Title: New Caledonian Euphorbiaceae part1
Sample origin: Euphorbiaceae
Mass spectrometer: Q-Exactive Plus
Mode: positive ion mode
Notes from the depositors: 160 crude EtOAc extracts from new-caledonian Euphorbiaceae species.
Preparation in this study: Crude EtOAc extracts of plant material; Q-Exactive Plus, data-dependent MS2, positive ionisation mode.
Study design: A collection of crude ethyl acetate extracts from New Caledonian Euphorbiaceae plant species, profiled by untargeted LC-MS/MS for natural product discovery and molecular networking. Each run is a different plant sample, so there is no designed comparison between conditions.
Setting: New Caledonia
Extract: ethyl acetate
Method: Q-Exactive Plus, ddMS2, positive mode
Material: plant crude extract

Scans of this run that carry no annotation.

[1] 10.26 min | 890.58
-----
peak 476.212 22
peak 477.217 23
peak 503.244 33
peak 504.248 59
peak 505.252 49
peak 516.247 34
peak 517.251 30
peak 522.263 26
peak 523.266 23
peak 531.240 35
peak 532.243 100
peak 533.246 94
peak 534.250 22
peak 549.248 29
peak 550.253 67
peak 551.257 65
peak 560.238 54
peak 561.240 54
peak 592.264 44
peak 593.267 46
peak 610.274 46
peak 611.278 53
-----

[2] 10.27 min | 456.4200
-----
peak 57.071 4
peak 60.045 15
peak 69.071 2
peak 70.066 3
peak 71.086 4
peak 81.070 20
peak 83.086 2
peak 85.102 3
peak 93.070 5
peak 95.086 5
peak 97.102 3
peak 107.086 5
peak 109.101 4
peak 111.117 2
peak 121.101 2
peak 123.117 2
peak 133.101 2
peak 135.117 2
peak 147.117 4
peak 161.133 4
peak 397.381 3
peak 456.421 100
-----

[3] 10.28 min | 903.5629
-----
peak 465.227 14
peak 466.235 11
peak 491.198 10
peak 493.265 15
peak 501.229 10
peak 503.245 75
peak 504.251 19
peak 519.239 19
peak 520.246 11
peak 521.256 44
peak 522.263 11
peak 531.238 11
peak 537.251 79
peak 538.257 100
peak 539.262 17
peak 547.234 32
peak 548.239 11
peak 565.245 86
peak 566.249 28
peak 581.279 10
peak 607.254 18
peak 625.264 16
-----

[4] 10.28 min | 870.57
-----
peak 459.218 16
peak 460.224 7
peak 519.239 9
peak 531.240 6
peak 532.246 5
peak 533.255 100
peak 592.268 36
peak 593.276 84
-----

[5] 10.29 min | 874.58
-----
peak 459.218 6
peak 460.222 15
peak 461.227 15
peak 462.233 9
peak 493.253 4
peak 520.243 6
peak 521.247 6
peak 533.255 33
peak 534.258 99
peak 535.261 100
peak 536.264 21
peak 592.266 6
peak 593.273 40
peak 594.278 98
peak 595.282 93
peak 596.285 23
-----

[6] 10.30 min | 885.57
-----
peak 69.070 8
peak 459.218 12
peak 460.224 7
peak 475.208 12
peak 501.229 17
peak 503.245 46
peak 519.240 10
peak 521.259 7
peak 531.241 9
peak 533.255 100
peak 534.262 23
peak 535.274 16
peak 546.226 6
peak 547.234 90
peak 548.238 20
peak 549.250 18
peak 563.308 7
peak 575.227 6
peak 579.260 18
peak 606.285 25
peak 607.292 88
peak 608.289 20
-----

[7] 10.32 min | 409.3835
-----
peak 57.071 9
peak 67.055 7
peak 69.071 16
peak 81.070 51
peak 83.086 11
peak 93.070 10
peak 95.086 100
peak 107.086 20
peak 109.102 60
peak 121.101 23
peak 123.117 34
peak 133.101 10
peak 135.117 22
peak 137.133 68
peak 147.117 13
peak 149.133 30
peak 161.133 12
peak 163.148 17
peak 175.149 7
peak 189.164 10
peak 191.180 13
peak 229.195 7
-----

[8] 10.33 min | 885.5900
-----
peak 459.218 12
peak 460.224 7
peak 461.234 4
peak 475.205 6
peak 501.230 8
peak 503.245 21
peak 519.242 5
peak 531.240 6
peak 532.251 5
peak 533.255 100
peak 534.260 27
peak 535.276 15
peak 547.234 48
peak 548.240 13
peak 549.250 13
peak 579.261 6
peak 606.285 28
peak 607.292 87
peak 608.292 21
-----

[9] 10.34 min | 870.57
-----
peak 459.217 16
peak 460.224 7
peak 519.239 8
peak 531.240 5
peak 532.246 5
peak 533.255 100
peak 592.268 35
peak 593.276 63
-----

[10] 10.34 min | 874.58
-----
peak 459.217 5
peak 460.221 14
peak 461.226 17
peak 462.232 9
peak 493.254 5
peak 520.240 6
peak 521.247 6
peak 533.255 36
peak 534.258 100
peak 535.261 94
peak 536.264 21
peak 592.267 6
peak 593.273 38
peak 594.277 85
peak 595.282 74
peak 596.284 19
-----

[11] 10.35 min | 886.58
-----
peak 459.218 18
peak 460.222 14
peak 475.212 21
peak 477.226 13
peak 485.234 15
peak 503.245 49
peak 515.245 21
peak 521.261 18
peak 531.239 74
peak 533.256 100
peak 534.260 61
peak 535.256 17
peak 547.235 30
peak 548.240 27
peak 549.250 67
peak 550.258 17
peak 559.233 39
peak 591.260 44
peak 606.285 22
peak 607.292 85
peak 608.292 53
peak 609.270 44
-----

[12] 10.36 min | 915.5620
-----
peak 69.070 7
peak 459.216 11
peak 475.210 11
peak 476.217 11
peak 503.249 12
peak 519.234 6
peak 531.239 69
peak 532.244 17
peak 533.257 10
peak 535.234 13
peak 548.241 11
peak 549.250 100
peak 550.253 21
peak 577.243 61
peak 578.246 12
peak 591.260 46
peak 592.266 17
peak 593.276 5
peak 608.263 24
peak 609.270 57
peak 610.273 12
peak 637.265 24
-----

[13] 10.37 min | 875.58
-----
peak 460.221 12
peak 461.225 16
peak 462.231 12
peak 463.236 6
peak 520.240 4
peak 521.246 6
peak 522.248 5
peak 533.254 17
peak 534.258 65
peak 535.261 100
peak 536.264 68
peak 537.267 11
peak 593.272 17
peak 594.277 55
peak 595.280 82
peak 596.284 55
peak 597.289 10
-----

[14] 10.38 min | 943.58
-----
peak 459.218 75
peak 460.223 62
peak 461.232 20
peak 475.211 32
peak 492.255 26
peak 519.242 79
peak 520.244 51
peak 531.240 94
peak 532.245 68
peak 533.256 95
peak 534.262 43
peak 535.232 32
peak 547.232 29
peak 548.235 22
peak 549.248 25
peak 579.222 40
peak 591.261 45
peak 592.268 100
peak 593.272 56
peak 607.257 18
peak 608.262 67
peak 609.267 30
-----

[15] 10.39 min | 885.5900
-----
peak 459.218 11
peak 460.224 8
peak 461.233 4
peak 532.245 5
peak 533.255 100
peak 534.259 24
peak 535.273 13
peak 547.233 12
peak 549.251 7
peak 606.284 25
peak 607.292 85
peak 608.294 19
-----

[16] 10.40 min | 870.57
-----
peak 459.218 17
peak 460.225 7
peak 519.239 9
peak 531.239 5
peak 532.246 5
peak 533.255 100
peak 592.268 36
peak 593.276 59
-----

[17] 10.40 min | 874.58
-----
peak 459.218 6
peak 460.221 16
peak 461.226 15
peak 462.232 9
peak 493.254 5
peak 520.241 5
peak 521.245 6
peak 533.254 37
peak 534.258 100
peak 535.261 98
peak 536.264 22
peak 592.268 5
peak 593.273 39
peak 594.277 79
peak 595.282 70
peak 596.284 18
-----

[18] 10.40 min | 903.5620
-----
peak 459.218 69
peak 460.225 44
peak 492.249 23
peak 503.246 42
peak 505.224 21
peak 519.241 83
peak 520.248 41
peak 531.241 86
peak 532.244 40
peak 533.257 88
peak 537.252 62
peak 538.260 37
peak 547.234 30
peak 549.250 24
peak 565.245 81
peak 581.241 27
peak 582.246 27
peak 591.261 47
peak 592.269 100
peak 593.246 47
peak 597.272 57
peak 625.265 74
-----

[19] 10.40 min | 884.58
-----
peak 459.218 14
peak 460.224 6
peak 531.240 8
peak 532.246 6
peak 533.255 100
peak 534.261 6
peak 535.271 12
peak 547.233 9
peak 606.284 26
peak 607.292 74
-----

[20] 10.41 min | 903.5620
-----
peak 459.218 69
peak 460.224 63
peak 503.247 36
peak 519.241 70
peak 520.245 59
peak 521.256 29
peak 531.240 85
peak 532.244 61
peak 533.255 90
peak 534.261 44
peak 537.252 56
peak 538.257 47
peak 547.234 29
peak 565.244 65
peak 566.248 38
peak 591.261 43
peak 592.268 100
peak 593.267 69
peak 597.271 55
peak 598.275 30
peak 625.265 61
peak 626.270 37
-----

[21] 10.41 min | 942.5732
-----
peak 459.218 67
peak 460.225 40
peak 475.211 32
peak 492.252 23
peak 505.222 23
peak 519.241 84
peak 520.246 31
peak 531.240 100
peak 532.246 35
peak 533.256 90
peak 534.263 17
peak 535.235 29
peak 547.233 27
peak 549.249 20
peak 560.244 15
peak 575.227 14
peak 579.221 44
peak 591.261 56
peak 592.268 96
peak 593.271 28
peak 607.254 18
peak 608.263 53
-----

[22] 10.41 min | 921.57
-----
peak 475.212 26
peak 476.215 34
peak 477.225 28
peak 520.246 24
peak 535.232 27
peak 536.238 42
peak 537.246 20
peak 547.237 24
peak 548.239 57
peak 549.249 68
peak 550.254 83
peak 551.258 33
peak 566.247 16
peak 580.266 25
peak 581.243 23
peak 582.239 20
peak 593.238 18
peak 594.240 18
peak 607.255 28
peak 608.260 99
peak 609.266 100
peak 610.270 32
-----

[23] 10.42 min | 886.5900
-----
peak 459.217 12
peak 460.222 10
peak 461.230 7
peak 475.211 7
peak 503.249 6
peak 531.239 15
peak 532.248 5
peak 533.255 100
peak 534.258 52
peak 535.272 22
peak 536.279 6
peak 547.232 11
peak 548.239 8
peak 549.250 21
peak 559.233 5
peak 591.259 9
peak 606.284 21
peak 607.291 83
peak 608.295 48
peak 609.277 10
-----

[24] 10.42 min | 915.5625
-----
peak 69.070 7
peak 459.217 13
peak 475.211 10
peak 476.220 11
peak 503.248 12
peak 531.239 72
peak 532.243 20
peak 533.258 10
peak 535.234 12
peak 548.242 11
peak 549.250 100
peak 550.253 22
peak 563.267 6
peak 577.245 54
peak 578.248 13
peak 591.260 49
peak 592.266 18
peak 608.262 23
peak 609.270 56
peak 610.276 10
peak 637.267 20
peak 638.270 6
-----

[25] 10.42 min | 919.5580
-----
peak 475.212 31
peak 476.220 20
peak 477.229 12
peak 519.244 14
peak 520.249 12
peak 521.221 14
peak 533.216 14
peak 535.234 39
peak 536.235 14
peak 547.235 38
peak 548.243 23
peak 549.250 83
peak 550.253 20
peak 565.247 15
peak 579.263 22
peak 580.265 14
peak 581.241 24
peak 593.240 18
peak 607.255 54
peak 608.262 100
peak 609.268 21
peak 623.245 13
-----

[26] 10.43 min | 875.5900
-----
peak 460.221 12
peak 461.226 16
peak 462.230 12
peak 463.237 6
peak 520.237 4
peak 521.246 6
peak 522.249 4
peak 533.254 18
peak 534.258 63
peak 535.261 100
peak 536.264 70
peak 537.266 11
peak 593.272 17
peak 594.276 53
peak 595.280 76
peak 596.284 52
peak 597.288 10
-----

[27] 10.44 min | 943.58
-----
peak 459.218 73
peak 460.223 58
peak 461.230 23
peak 475.212 30
peak 492.255 24
peak 505.221 21
peak 519.243 73
peak 520.246 53
peak 531.239 83
peak 532.244 65
peak 533.256 91
peak 534.261 43
peak 535.234 33
peak 547.233 30
peak 549.250 25
peak 579.222 40
peak 580.225 22
peak 591.261 41
peak 592.267 100
peak 593.272 59
peak 608.262 57
peak 609.267 32
-----

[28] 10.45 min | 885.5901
-----
peak 459.218 10
peak 460.224 7
peak 461.232 4
peak 532.246 5
peak 533.255 100
peak 534.259 25
peak 535.272 14
peak 547.232 7
peak 606.284 25
peak 607.292 84
peak 608.295 19
-----

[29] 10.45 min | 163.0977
-----
peak 54.035 86
peak 80.037 6
peak 81.045 62
peak 95.061 10
peak 97.076 5
peak 113.964 9
peak 121.064 9
peak 122.071 100
peak 136.087 58
peak 140.082 6
peak 163.098 91
-----

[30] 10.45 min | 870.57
-----
peak 459.218 17
peak 460.224 7
peak 519.239 9
peak 531.239 5
peak 532.246 4
peak 533.255 100
peak 592.268 35
peak 593.276 58
-----

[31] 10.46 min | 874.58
-----
peak 459.217 6
peak 460.221 16
peak 461.226 15
peak 462.232 9
peak 493.254 4
peak 520.242 6
peak 521.245 6
peak 533.254 34
peak 534.258 100
peak 535.261 97
peak 536.264 24
peak 592.268 6
peak 593.272 37
peak 594.277 81
peak 595.281 70
peak 596.284 18
-----

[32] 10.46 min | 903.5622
-----
peak 267.148 24
peak 459.217 68
peak 460.224 41
peak 503.246 34
peak 505.226 19
peak 519.241 74
peak 520.245 35
peak 521.263 22
peak 531.240 92
peak 532.245 39
peak 533.256 79
peak 537.251 61
peak 538.258 35
peak 547.233 32
peak 549.251 25
peak 565.245 72
peak 582.247 31
peak 591.263 49
peak 592.269 100
peak 593.243 42
peak 597.270 62
peak 625.266 72
-----

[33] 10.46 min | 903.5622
-----
peak 459.218 78
peak 460.223 67
peak 503.246 39
peak 519.240 86
peak 520.245 58
peak 521.259 36
peak 531.239 89
peak 532.244 72
peak 533.256 98
peak 534.260 51
peak 537.251 67
peak 538.257 68
peak 565.244 73
peak 566.247 49
peak 582.246 39
peak 591.260 44
peak 592.267 100
peak 593.263 70
peak 597.272 69
peak 598.275 38
peak 625.266 73
peak 626.269 42
-----

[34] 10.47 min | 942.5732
-----
peak 459.218 75
peak 460.224 50
peak 475.212 32
peak 492.255 25
peak 505.222 21
peak 519.242 80
peak 520.246 31
peak 531.240 99
peak 532.245 34
peak 533.257 92
peak 534.265 19
peak 535.235 25
peak 547.233 32
peak 549.252 26
peak 575.228 15
peak 579.222 42
peak 591.261 53
peak 592.269 100
peak 593.273 27
peak 607.254 20
peak 608.263 56
peak 609.267 15
-----

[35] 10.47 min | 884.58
-----
peak 459.218 14
peak 460.224 6
peak 531.240 7
peak 532.246 5
peak 533.255 100
peak 534.260 5
peak 535.271 12
peak 547.231 5
peak 606.284 27
peak 607.292 74
-----

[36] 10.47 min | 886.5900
-----
peak 459.218 12
peak 460.223 9
peak 461.231 5
peak 475.209 5
peak 503.248 6
peak 531.240 11
peak 532.248 5
peak 533.255 100
peak 534.258 55
peak 535.270 20
peak 536.276 7
peak 547.234 8
peak 548.238 5
peak 549.250 14
peak 559.234 4
peak 591.262 6
peak 606.284 22
peak 607.291 87
peak 608.295 48
peak 609.284 9
-----

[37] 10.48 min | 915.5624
-----
peak 69.071 5
peak 459.216 9
peak 475.211 13
peak 476.219 10
peak 503.248 12
peak 519.237 6
peak 531.239 52
peak 532.244 14
peak 533.256 10
peak 535.233 11
peak 548.242 11
peak 549.250 100
peak 550.253 22
peak 563.267 5
peak 577.244 57
peak 578.248 13
peak 591.260 38
peak 592.265 16
peak 608.262 23
peak 609.270 59
peak 610.274 11
peak 637.265 22
-----

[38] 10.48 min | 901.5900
-----
peak 475.213 34
peak 485.234 15
peak 503.248 60
peak 504.254 17
peak 515.245 22
peak 519.245 15
peak 521.262 31
peak 531.240 85
peak 532.245 23
peak 535.236 24
peak 547.235 21
peak 548.242 31
peak 549.250 100
peak 550.256 43
peak 551.268 16
peak 559.234 44
peak 563.225 20
peak 577.244 15
peak 595.254 18
peak 605.276 36
peak 622.280 20
peak 623.284 52
-----

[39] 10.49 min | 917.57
-----
peak 503.247 35
peak 504.251 17
peak 531.240 35
peak 532.244 49
peak 533.253 37
peak 549.249 68
peak 550.253 100
peak 551.258 35
peak 565.245 47
peak 577.244 30
peak 578.248 53
peak 579.259 54
peak 580.265 17
peak 591.261 20
peak 592.264 35
peak 593.268 18
peak 608.261 17
peak 609.269 47
peak 610.274 59
peak 611.278 26
peak 638.269 24
peak 639.280 21
-----

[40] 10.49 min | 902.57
-----
peak 459.217 33
peak 475.210 25
peak 503.246 78
peak 504.253 26
peak 519.241 37
peak 521.261 37
peak 531.240 100
peak 532.244 40
peak 533.257 48
peak 537.252 32
peak 548.239 25
peak 549.249 78
peak 550.256 56
peak 551.264 25
peak 559.234 42
peak 565.244 42
peak 591.259 26
peak 592.269 34
peak 605.276 24
peak 623.288 38
peak 624.284 28
peak 625.267 30
-----

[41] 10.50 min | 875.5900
-----
peak 460.222 12
peak 461.226 15
peak 462.230 13
peak 463.236 5
peak 521.244 6
peak 522.249 5
peak 533.255 16
peak 534.258 64
peak 535.261 100
peak 536.264 65
peak 537.267 10
peak 593.273 17
peak 594.276 53
peak 595.280 78
peak 596.284 57
peak 597.289 9
-----

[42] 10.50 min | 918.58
-----
peak 475.211 33
peak 503.249 48
peak 504.252 24
peak 519.243 23
peak 533.255 35
peak 535.231 42
peak 547.234 56
peak 548.242 25
peak 549.251 100
peak 550.255 35
peak 551.259 40
peak 565.246 81
peak 566.250 37
peak 579.261 96
peak 580.265 42
peak 581.243 36
peak 593.246 25
peak 607.256 70
peak 608.263 88
peak 610.270 24
peak 611.285 25
peak 639.278 25
-----

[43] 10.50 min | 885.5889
-----
peak 459.218 11
peak 460.224 6
peak 533.255 100
peak 534.259 25
peak 535.272 13
peak 547.232 5
peak 606.284 23
peak 607.292 82
peak 608.296 20
-----

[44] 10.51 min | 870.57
-----
peak 459.219 15
peak 460.225 6
peak 492.253 4
peak 519.240 7
peak 531.241 4
peak 532.248 4
peak 533.256 100
peak 592.269 36
peak 593.277 62
-----

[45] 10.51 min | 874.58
-----
peak 459.219 7
peak 460.223 16
peak 461.227 16
peak 462.233 9
peak 493.255 5
peak 520.242 6
peak 521.247 6
peak 533.256 36
peak 534.259 100
peak 535.262 97
peak 536.265 23
peak 592.269 7
peak 593.274 39
peak 594.279 82
peak 595.283 73
peak 596.286 19
-----

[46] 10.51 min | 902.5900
-----
peak 475.211 23
peak 503.246 83
peak 504.251 34
peak 515.245 28
peak 519.243 28
peak 521.259 35
peak 531.241 100
peak 532.245 54
peak 533.257 37
peak 537.256 24
peak 548.240 22
peak 549.251 84
peak 550.256 59
peak 551.266 25
peak 559.236 41
peak 560.240 31
peak 565.245 37
peak 592.271 26
peak 605.278 32
peak 606.282 23
peak 623.289 43
peak 624.291 28
-----

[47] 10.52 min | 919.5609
-----
peak 267.150 14
peak 475.214 30
peak 476.219 22
peak 477.226 15
peak 519.245 18
peak 520.246 13
peak 535.234 38
peak 536.239 23
peak 537.256 13
peak 547.236 37
peak 548.241 33
peak 549.252 73
peak 550.256 38
peak 565.247 22
peak 566.251 17
peak 579.266 21
peak 580.270 23
peak 581.256 23
peak 593.238 16
peak 607.257 50
peak 608.263 100
peak 609.269 48
-----

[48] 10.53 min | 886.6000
-----
peak 63.906 4
peak 459.220 11
peak 460.225 9
peak 461.234 5
peak 475.211 4
peak 503.247 12
peak 515.247 8
peak 521.261 6
peak 531.242 25
peak 533.257 100
peak 534.261 53
peak 535.273 20
peak 536.281 7
peak 547.232 5
peak 548.243 6
peak 549.251 17
peak 559.235 13
peak 591.262 14
peak 606.286 22
peak 607.293 86
peak 608.297 47
peak 609.277 13
-----

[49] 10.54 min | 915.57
-----
peak 69.071 6
peak 459.219 7
peak 475.213 14
peak 476.220 8
peak 503.250 8
peak 521.262 6
peak 531.241 34
peak 532.246 9
peak 533.263 7
peak 535.236 9
peak 548.244 11
peak 549.252 100
peak 550.256 20
peak 577.246 55
peak 578.249 14
peak 591.262 23
peak 592.267 9
peak 608.265 22
peak 609.272 59
peak 610.275 12
peak 637.266 23
peak 638.272 5
-----

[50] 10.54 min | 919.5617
-----
peak 475.212 41
peak 503.252 33
peak 504.251 47
peak 519.246 21
peak 521.251 17
peak 522.267 19
peak 535.235 46
peak 547.235 53
peak 548.242 35
peak 549.252 79
peak 550.258 19
peak 553.266 19
peak 565.246 54
peak 566.250 63
peak 567.253 19
peak 575.230 22
peak 579.264 57
peak 580.266 68
peak 581.259 31
peak 607.258 72
peak 608.264 100
peak 609.267 24
-----

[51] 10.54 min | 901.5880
-----
peak 475.211 29
peak 485.234 14
peak 503.245 68
peak 504.250 14
peak 515.245 31
peak 521.257 36
peak 531.239 100
peak 532.243 23
peak 547.235 15
peak 548.240 28
peak 549.249 90
peak 550.255 34
peak 551.266 19
peak 559.234 56
peak 560.236 11
peak 563.268 20
peak 577.242 12
peak 605.275 38
peak 607.253 15
peak 608.262 17
peak 623.286 59
peak 624.290 13
-----

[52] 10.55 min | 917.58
-----
peak 465.229 18
peak 480.252 15
peak 503.245 75
peak 504.249 19
peak 521.256 27
peak 532.243 14
peak 533.255 14
peak 547.233 21
peak 549.249 29
peak 550.253 39
peak 551.261 19
peak 552.274 24
peak 565.245 100
peak 566.248 20
peak 577.244 14
peak 578.247 23
peak 579.260 79
peak 580.264 24
peak 607.254 13
peak 609.268 18
peak 610.273 24
peak 639.280 17
-----

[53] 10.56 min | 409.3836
-----
peak 57.071 9
peak 67.055 8
peak 69.071 13
peak 81.071 57
peak 83.086 10
peak 93.070 9
peak 95.086 100
peak 107.086 21
peak 109.102 54
peak 119.086 7
peak 121.101 26
peak 123.117 31
peak 133.101 8
peak 135.117 22
peak 137.133 72
peak 147.117 11
peak 149.133 21
peak 161.133 9
peak 163.148 17
peak 175.148 10
peak 177.163 7
peak 191.179 7
-----

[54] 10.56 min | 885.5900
-----
peak 459.217 10
peak 460.223 6
peak 532.246 5
peak 533.255 100
peak 534.258 25
peak 535.271 15
peak 547.231 8
peak 606.283 26
peak 607.291 87
peak 608.295 19
-----

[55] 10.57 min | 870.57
-----
peak 459.218 14
peak 460.225 6
peak 519.239 7
peak 533.255 100
peak 592.269 34
peak 593.276 67
-----

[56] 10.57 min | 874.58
-----
peak 459.218 6
peak 460.222 15
peak 461.226 16
peak 462.234 9
peak 493.255 5
peak 520.244 5
peak 521.247 6
peak 533.255 35
peak 534.259 100
peak 535.262 97
peak 536.265 23
peak 592.269 6
peak 593.274 37
peak 594.278 84
peak 595.282 75
peak 596.285 19
-----

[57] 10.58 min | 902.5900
-----
peak 475.211 30
peak 503.246 100
peak 504.251 41
peak 515.246 29
peak 521.258 51
peak 531.241 100
peak 532.244 59
peak 537.252 31
peak 538.260 34
peak 547.235 27
peak 548.242 31
peak 549.251 93
peak 550.255 62
peak 551.265 30
peak 559.235 49
peak 563.269 28
peak 565.245 38
peak 605.278 34
peak 607.257 32
peak 608.262 41
peak 623.288 61
peak 624.291 41
-----

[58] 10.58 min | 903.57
-----
peak 476.213 25
peak 503.246 100
peak 504.251 60
peak 519.241 32
peak 521.258 47
peak 522.262 28
peak 531.241 52
peak 532.244 64
peak 533.253 31
peak 537.251 73
peak 538.258 97
peak 547.235 36
peak 548.241 27
peak 549.249 46
peak 550.254 55
peak 551.263 32
peak 560.236 28
peak 565.246 83
peak 607.257 30
peak 608.262 29
peak 624.290 42
peak 625.277 27
-----

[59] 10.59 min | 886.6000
-----
peak 459.217 14
peak 460.224 10
peak 475.210 16
peak 477.224 10
peak 485.234 19
peak 503.245 51
peak 515.244 32
peak 521.259 24
peak 531.239 100
peak 533.255 82
peak 534.259 44
peak 535.272 17
peak 547.230 19
peak 548.240 21
peak 549.250 59
peak 550.259 11
peak 559.234 56
peak 591.261 53
peak 606.284 20
peak 607.292 69
peak 608.294 43
peak 609.271 48
-----

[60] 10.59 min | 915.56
-----
peak 69.070 8
peak 475.213 15
peak 476.216 12
peak 503.245 24
peak 531.239 44
peak 532.243 8
peak 533.258 8
peak 535.230 14
peak 548.241 15
peak 549.249 100
peak 550.254 22
peak 559.231 7
peak 577.241 61
peak 578.245 14
peak 579.260 7
peak 591.259 25
peak 592.265 9
peak 608.263 25
peak 609.270 64
peak 610.273 14
peak 637.266 27
peak 638.267 7
-----

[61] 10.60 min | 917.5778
-----
peak 465.229 22
peak 477.269 9
peak 479.245 10
peak 480.252 16
peak 503.245 100
peak 504.249 22
peak 521.255 37
peak 535.280 8
peak 547.234 32
peak 548.241 13
peak 550.254 13
peak 551.265 9
peak 552.274 37
peak 565.245 99
peak 566.248 24
peak 578.247 8
peak 579.261 81
peak 580.266 25
peak 606.249 10
peak 607.255 21
peak 608.260 8
peak 639.279 10
-----

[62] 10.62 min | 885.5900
-----
peak 459.217 12
peak 460.223 6
peak 475.207 4
peak 501.230 5
peak 503.246 14
peak 519.240 5
peak 533.255 100
peak 534.260 25
peak 535.273 15
peak 547.229 25
peak 548.237 6
peak 549.250 6
peak 579.259 5
peak 606.284 28
peak 607.292 89
peak 608.296 21
-----

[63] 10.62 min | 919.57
-----
peak 466.232 29
peak 480.252 16
peak 503.245 73
peak 504.248 99
peak 505.252 30
peak 521.257 27
peak 522.259 35
peak 531.240 31
peak 535.227 21
peak 547.233 36
peak 548.238 42
peak 549.247 34
peak 552.275 22
peak 553.278 29
peak 565.244 68
peak 566.248 100
peak 567.252 32
peak 579.261 46
peak 580.265 79
peak 581.268 30
peak 607.253 40
peak 608.259 47
-----
